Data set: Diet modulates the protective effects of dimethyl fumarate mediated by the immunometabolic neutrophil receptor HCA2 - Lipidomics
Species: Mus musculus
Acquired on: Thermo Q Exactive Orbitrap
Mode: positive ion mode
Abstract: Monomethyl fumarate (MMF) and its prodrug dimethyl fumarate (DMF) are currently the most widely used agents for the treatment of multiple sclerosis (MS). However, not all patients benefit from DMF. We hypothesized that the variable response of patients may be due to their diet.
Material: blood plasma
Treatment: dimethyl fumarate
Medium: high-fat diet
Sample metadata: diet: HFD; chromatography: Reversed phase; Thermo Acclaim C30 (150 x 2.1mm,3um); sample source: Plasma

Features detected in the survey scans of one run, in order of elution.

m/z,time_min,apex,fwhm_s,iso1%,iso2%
1127.074,23.45,2.5e5,16,84,38
877.731,23.49,3.1e5,97,63,-
880.749,23.49,2.8e5,52,-,-
903.747,23.49,2.6e5,94,55,-
905.761,23.49,2.4e5,80,58,-
926.821,23.49,2.2e5,12,-,-
923.793,23.49,2.1e5,7,-,-
946.789,23.49,2.1e5,9,-,-
872.772,24.76,4.0e5,7,62,-
877.728,24.76,2.3e5,6,-,-
922.790,24.76,1.9e5,6,-,-
896.770,24.76,1.8e5,7,71,-
672.579,24.76,1.8e5,41,-,-
1433.357,24.83,1.9e5,11,109,63
1506.373,25.34,2.1e5,11,104,65
1501.420,25.37,4.0e5,11,110,73
1534.405,25.87,1.7e5,11,113,68
1529.451,25.89,2.9e5,12,128,73
1569.482,25.91,1.8e5,12,130,88
872.772,26.72,1.8e5,7,69,-
900.805,26.72,1.7e5,7,-,-
695.575,28.22,6.3e5,6,48,13
874.787,28.22,3.5e5,6,57,-
900.803,28.22,2.1e5,6,51,-
879.742,28.22,2.0e5,6,59,-
898.789,28.22,1.9e5,6,59,-
872.771,28.22,1.7e5,6,67,-
786.602,30.14,1.9e5,5,50,-
581.588,35.90,1.7e5,391,-,-
552.553,35.94,5.2e5,439,-,-
525.525,35.94,1.9e5,433,-,-
580.585,36.19,3.8e5,433,-,-
636.647,36.19,2.6e5,368,-,-
577.574,36.19,1.9e5,876,-,-
520.527,36.26,2.8e5,384,39,-
493.499,36.35,2.3e5,394,-,-
664.679,36.37,2.1e5,368,-,-
492.496,36.46,5.4e5,429,-,-
553.556,36.46,2.3e5,423,-,-
608.616,36.51,3.0e5,433,-,-
